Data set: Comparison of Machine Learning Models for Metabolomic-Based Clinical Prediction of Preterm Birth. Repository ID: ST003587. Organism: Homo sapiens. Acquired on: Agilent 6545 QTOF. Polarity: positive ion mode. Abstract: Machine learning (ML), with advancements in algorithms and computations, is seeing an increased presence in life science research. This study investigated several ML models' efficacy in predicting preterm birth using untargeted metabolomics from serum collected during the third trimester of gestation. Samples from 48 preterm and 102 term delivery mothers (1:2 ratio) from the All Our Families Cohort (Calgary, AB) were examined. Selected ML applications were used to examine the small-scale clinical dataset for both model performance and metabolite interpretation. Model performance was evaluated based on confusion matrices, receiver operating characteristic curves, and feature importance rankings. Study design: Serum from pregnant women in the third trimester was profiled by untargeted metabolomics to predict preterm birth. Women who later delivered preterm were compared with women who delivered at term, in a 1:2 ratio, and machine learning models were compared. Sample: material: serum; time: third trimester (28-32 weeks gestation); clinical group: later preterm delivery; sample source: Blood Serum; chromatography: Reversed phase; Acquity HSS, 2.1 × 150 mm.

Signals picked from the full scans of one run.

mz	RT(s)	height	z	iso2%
771.350	50	3.0e2	-	-
448.178	51	1.0e3	-	-
718.835	51	8.0e2	-	-
650.848	51	7.8e2	-	-
786.823	51	6.3e2	-	-
676.857	51	6.2e2	-	-
710.847	51	5.3e2	-	-
244.924	51	4.5e2	-	-
990.783	51	3.4e2	-	-
737.358	51	3.3e2	-	-
364.052	51	1.1e3	-	-
620.027	51	1.0e3	-	-
514.873	51	1.0e3	-	-
476.183	51	9.9e2	-	-
582.860	51	7.7e2	-	-
106.951	51	6.8e2	-	-
688.014	52	3.7e2	-	-
760.819	52	1.1e3	-	-
828.806	52	8.2e2	-	-
626.842	52	5.1e2	-	-
422.880	52	1.0e3	-	-
284.909	52	9.4e2	-	-
354.893	52	6.9e2	-	-
327.015	52	6.0e2	-	-
490.868	52	5.7e2	-	-
558.856	52	4.9e2	-	-
436.857	52	4.8e2	-	-
943.989	52	3.3e2	-	-
410.854	53	1.3e3	-	-
232.896	53	1.3e3	-	-
134.019	53	1.2e3	-	-
164.029	53	1.2e3	-	-
474.024	53	1.0e3	-	-
412.852	53	6.3e2	-	-
198.974	53	6.2e2	-	-
542.011	53	5.3e2	-	-
302.072	53	5.1e2	-	-
225.034	53	9.9e2	-	-
219.026	53	1.1e3	-	-
455.963	54	8.3e2	-	-
96.922	54	7.7e2	-	-
453.966	54	7.5e2	-	-
198.862	54	8.8e2	-	-
314.778	54	8.3e2	-	-
376.927	54	6.6e2	-	-
312.781	54	5.7e2	-	-
370.740	54	5.3e2	-	-
138.906	54	5.0e2	-	-
515.210	54	4.5e2	-	-
490.650	54	3.3e2	-	-
511.925	54	3.0e2	-	-
258.817	54	7.8e2	-	-
151.144	54	6.8e2	-	-
374.733	54	5.2e2	-	-
432.692	54	5.1e2	-	-
82.944	54	8.5e2	-	-
189.134	54	5.9e2	-	-
106.086	54	5.4e2	-	-
94.065	55	7.0e2	-	-
372.736	55	6.8e2	-	-
378.924	55	5.8e2	-	-
129.102	55	5.6e2	-	-
316.775	55	4.9e2	-	-
494.841	55	4.8e2	-	-
98.058	55	4.5e2	-	-
371.167	55	4.0e2	-	-
98.919	55	2.6e2	-	-
254.823	55	1.2e3	-	-
60.056	55	1.1e3	-	-
196.865	55	1.0e3	-	-
177.134	55	9.9e2	-	-
156.042	55	8.6e2	-	-
320.966	55	7.0e2	-	-
173.114	55	6.2e2	-	-
152.022	55	5.7e2	-	-
200.859	55	3.8e2	-	-
318.969	55	9.8e2	-	-
263.008	55	3.9e2	-	-
398.005	56	8.8e2	-	-
204.140	56	4.1e2	-	-
397.170	56	3.6e2	-	-
231.043	56	1.2e3	-	-
328.128	56	7.5e2	-	-
147.119	56	5.7e2	-	-
169.058	57	1.3e3	-	-
261.011	57	1.1e3	-	-
170.079	57	9.9e2	-	-
316.110	57	8.1e2	-	-
178.107	57	5.0e2	-	-
472.171	57	3.5e2	-	-
186.074	57	3.1e2	-	-
380.124	57	5.4e2	-	-
236.055	57	5.3e2	-	-
116.106	57	4.6e2	-	-
90.091	57	6.8e2	-	-
389.178	57	5.7e2	-	-
187.067	57	5.4e2	-	-
161.041	57	3.2e2	-	-
176.128	58	9.0e2	-	-
231.144	58	4.7e2	-	-
515.210	58	2.7e2	-	-
346.121	58	5.5e2	-	-
168.077	58	5.5e2	-	-
110.071	58	8.3e2	-	-
93.055	58	4.9e2	-	-
231.169	58	4.3e2	-	-
249.156	58	4.2e2	-	-
278.159	58	3.9e2	-	-
306.151	58	3.4e2	-	-
108.044	59	1.0e3	-	-
176.102	59	8.1e2	-	-
102.092	59	5.1e2	-	-
446.175	59	4.2e2	-	-
110.060	59	4.2e2	-	-
291.068	59	4.0e2	-	-
176.992	59	3.3e2	-	-
188.128	59	1.2e3	-	-
143.117	59	1.1e3	-	-
217.123	59	7.3e2	-	-
157.097	59	5.7e2	-	-
204.123	59	5.6e2	-	-
226.118	59	4.5e2	-	-
219.047	59	3.9e2	-	-
299.195	59	3.7e2	-	-
302.124	59	1.2e3	-	-
158.118	59	1.1e3	-	-
229.119	59	9.7e2	-	-
174.149	59	7.6e2	-	-
215.139	59	7.3e2	-	-
282.118	59	6.6e2	-	-
310.166	59	6.2e2	-	-
232.117	59	6.0e2	-	-
162.051	59	4.8e2	-	-
178.086	59	4.7e2	-	-
98.097	59	4.5e2	-	-
299.145	59	4.5e2	-	-
210.074	59	4.3e2	-	-
211.107	59	4.1e2	-	-
102.127	59	3.7e2	-	-
214.128	59	3.5e2	-	-
238.079	59	3.1e2	-	-
235.069	59	3.1e2	-	-
198.080	59	2.5e2	-	-
158.154	60	9.4e2	-	-
187.109	60	6.1e2	-	-
172.133	60	5.1e2	-	-
200.114	60	5.1e2	-	-
311.195	60	4.8e2	-	-
245.074	60	3.9e2	-	-
142.086	60	3.9e2	-	-
200.090	60	3.3e2	-	-
227.102	60	3.3e2	-	-
308.133	60	3.2e2	-	-
270.957	60	3.2e2	-	-
171.076	60	2.9e2	-	-
149.100	60	2.9e2	-	-
172.096	60	1.1e3	-	-
219.084	60	1.1e3	-	-
270.107	60	3.4e2	-	-
242.113	60	3.2e2	-	-
231.084	60	1.1e3	-	-
281.141	60	6.5e2	-	-
152.070	60	5.9e2	-	-
284.169	60	5.5e2	-	-
230.063	60	4.7e2	-	-
244.079	60	3.8e2	-	-
234.098	60	3.7e2	-	-
194.556	61	9.7e2	-	-
213.123	61	9.5e2	-	-
104.071	61	6.9e2	-	-
90.055	61	5.5e2	-	-
249.107	61	5.2e2	-	-
102.055	61	4.2e2	-	-
241.154	61	4.1e2	-	-
278.122	61	4.1e2	-	-
177.088	61	3.9e2	-	-
276.118	61	3.2e2	-	-
159.076	61	3.0e2	-	-
70.065	61	1.2e3	-	-
129.066	61	6.0e2	-	-
204.088	61	3.8e2	-	-
324.126	61	3.4e2	-	-
123.092	61	4.5e2	-	-
194.117	61	4.4e2	-	-
248.080	61	3.7e2	-	-
206.102	61	3.7e2	-	-
193.090	61	3.6e2	-	-
222.097	62	5.5e2	-	-
158.091	62	5.4e2	-	-
162.077	62	3.8e2	-	-
119.016	62	3.5e2	-	-
340.127	62	3.4e2	-	-
190.107	62	1.1e3	-	-
134.027	62	7.4e2	-	-
249.036	62	5.2e2	-	-
136.062	62	4.1e2	-	-
211.068	62	3.5e2	-	-
96.044	62	3.0e2	-	-
61.040	62	3.0e2	-	-
202.107	62	1.2e3	-	-
205.048	62	5.5e2	-	-
224.089	62	3.4e2	-	-
223.082	62	2.9e2	-	-
170.040	63	3.7e2	-	-
234.066	63	1.1e3	-	-
227.010	63	4.2e2	-	-
128.070	63	9.7e2	-	-
158.043	63	4.2e2	-	-
328.159	63	3.5e2	-	-
133.032	64	1.3e3	-	-
156.064	64	7.9e2	-	-
159.063	64	3.7e2	-	-
248.113	64	2.9e2	-	-
104.053	64	2.7e2	-	-
173.041	64	6.3e2	-	-
167.091	64	4.0e2	-	-
158.082	64	3.2e2	-	-
140.032	65	8.5e2	-	-
137.046	65	8.8e2	-	-
226.934	65	4.4e2	-	-
152.054	65	2.7e2	-	-
151.061	66	4.7e2	-	-
120.014	66	3.7e2	-	-
223.048	66	1.0e3	-	-
172.956	66	8.4e2	-	-
174.112	66	5.5e2	-	-
156.036	66	1.1e3	-	-
100.076	66	7.9e2	-	-
174.953	66	3.1e2	-	-
166.978	67	6.9e2	-	-
90.903	67	3.5e2	-	-
182.951	67	1.1e3	-	-
224.936	67	6.1e2	-	-
158.050	67	5.9e2	-	-
123.055	67	4.6e2	-	-
88.019	67	2.4e2	-	-
98.984	67	7.9e2	-	-
133.926	67	6.5e2	-	-
184.948	67	4.6e2	-	-
238.013	68	1.1e3	-	-
104.040	68	8.3e2	-	-
94.018	68	5.1e2	-	-
172.977	68	3.7e2	-	-
85.498	68	9.0e2	-	-
169.990	68	3.6e2	-	-
143.032	68	3.3e2	-	-
188.000	68	1.3e3	-	-
126.025	68	3.8e2	-	-
112.991	69	1.0e3	-	-
286.044	69	9.6e2	-	-
81.010	69	9.0e2	-	-
191.972	69	7.5e2	-	-
149.046	69	3.3e2	-	-
178.010	70	4.9e2	-	-
248.080	70	4.2e2	-	-
136.048	71	5.7e2	-	-
186.956	71	4.1e2	-	-
137.019	71	7.2e2	-	-
147.031	71	5.8e2	-	-
61.008	71	4.3e2	-	-
244.994	71	4.2e2	-	-
163.018	71	3.8e2	-	-
90.008	71	3.9e2	-	-
162.050	72	7.3e2	-	-
158.003	72	5.6e2	-	-
81.521	72	4.8e2	-	-
96.960	72	4.3e2	-	-
156.063	72	9.5e2	-	-
194.619	72	4.0e2	-	-
289.019	72	3.6e2	-	-
146.092	72	1.0e3	-	-
111.020	72	4.1e2	-	-
226.068	73	9.0e2	-	-
247.078	73	8.9e2	-	-
145.021	73	7.5e2	-	-
313.080	73	6.1e2	-	-
176.549	73	4.7e2	-	-
196.042	73	4.7e2	-	-
391.076	73	4.3e2	-	-
144.102	73	1.4e3	-	-
186.112	73	1.4e3	-	-
311.195	73	1.4e3	1	-
299.028	73	1.0e3	-	-
153.040	73	9.9e2	-	-
175.110	73	9.8e2	-	-
263.109	73	9.1e2	-	-
172.040	73	8.4e2	-	-
337.146	73	8.2e2	-	-
174.149	73	7.9e2	-	-
224.127	73	6.8e2	-	-
172.132	73	6.4e2	-	-
110.975	73	6.3e2	-	-
103.994	73	5.9e2	-	-
126.053	73	5.5e2	-	-
246.100	73	5.3e2	-	-
158.089	73	5.2e2	-	-
328.221	73	5.1e2	-	-
252.987	73	5.0e2	-	-
315.001	73	4.8e2	-	-
251.174	73	4.3e2	-	-
269.111	73	4.2e2	-	-
282.118	73	4.1e2	-	-
277.088	73	4.0e2	-	-
116.528	73	4.0e2	-	-
267.057	73	3.8e2	-	-
172.062	73	3.5e2	-	-
211.107	73	3.2e2	-	-
389.059	73	3.1e2	-	-
128.107	73	3.1e2	-	-
379.710	73	3.0e2	-	-
180.101	73	1.4e3	-	-
200.090	73	1.3e3	-	-
128.070	73	1.3e3	-	-
226.107	73	1.2e3	-	-
269.086	73	1.2e3	-	-
184.057	73	9.6e2	-	-
166.085	73	9.5e2	-	-
299.195	73	9.3e2	-	-
225.122	73	8.8e2	-	-
147.076	73	8.6e2	-	-
124.508	73	8.5e2	-	-
259.127	73	8.3e2	-	-
110.059	73	7.8e2	-	-
216.096	73	7.7e2	-	-
318.078	73	7.7e2	-	-
219.017	73	7.6e2	-	-
312.110	73	7.2e2	-	-
196.096	73	7.1e2	-	-
191.021	73	6.9e2	-	-
146.117	73	6.9e2	-	-
216.123	73	6.9e2	-	-
84.044	73	6.3e2	-	-
130.525	73	6.3e2	-	-
260.043	73	5.9e2	-	-
126.066	73	5.9e2	-	-
318.117	73	5.6e2	-	-
268.103	73	5.6e2	-	-
139.075	73	5.5e2	-	-
172.096	73	5.4e2	-	-
254.101	73	5.3e2	-	-
268.139	73	5.2e2	-	-
210.111	73	5.1e2	-	-
199.074	73	5.0e2	-	-
305.082	73	5.0e2	-	-
56.049	73	4.9e2	-	-
174.078	73	4.9e2	-	-
116.106	73	4.9e2	-	-
230.111	73	4.8e2	-	-
224.064	73	4.6e2	-	-
315.190	73	4.6e2	-	-
248.112	73	4.6e2	-	-
242.138	73	4.3e2	-	-
388.228	73	4.3e2	-	-
261.144	73	4.3e2	-	-
246.133	73	4.3e2	-	-
147.113	73	4.1e2	-	-
157.097	73	3.9e2	-	-
232.026	73	3.7e2	-	-
248.148	73	3.7e2	-	-
303.030	73	3.6e2	-	-
227.103	73	3.4e2	-	-
184.107	73	3.1e2	-	-
333.045	73	3.1e2	-	-
206.101	73	3.0e2	-	-
366.114	73	2.8e2	-	-
176.091	74	1.4e3	-	-
152.069	74	1.2e3	-	-
215.175	74	1.1e3	-	-
244.126	74	1.1e3	-	-
287.650	74	1.0e3	2	-
298.175	74	9.5e2	-	-
204.123	74	9.4e2	-	-
307.185	74	9.2e2	-	-
215.016	74	9.0e2	-	-
138.091	74	8.2e2	-	-
198.112	74	8.2e2	-	-
269.185	74	8.1e2	-	-
234.132	74	8.1e2	-	-
244.082	74	7.6e2	-	-
89.071	74	7.0e2	-	-
227.139	74	6.7e2	-	-
96.044	74	6.4e2	-	-
158.117	74	6.4e2	-	-
258.132	74	6.3e2	-	-
234.097	74	6.2e2	-	-
170.080	74	6.0e2	-	-
326.122	74	5.8e2	-	-
189.124	74	5.8e2	-	-
260.079	74	5.4e2	-	-
98.059	74	5.2e2	-	-
206.138	74	5.2e2	-	-
256.126	74	5.0e2	-	-
159.112	74	4.9e2	-	-
190.052	74	4.8e2	-	-
297.013	74	4.5e2	-	-
228.122	74	4.5e2	-	-
168.064	74	4.5e2	-	-
91.018	74	4.3e2	-	-
224.090	74	4.3e2	-	-
229.974	74	4.2e2	-	-
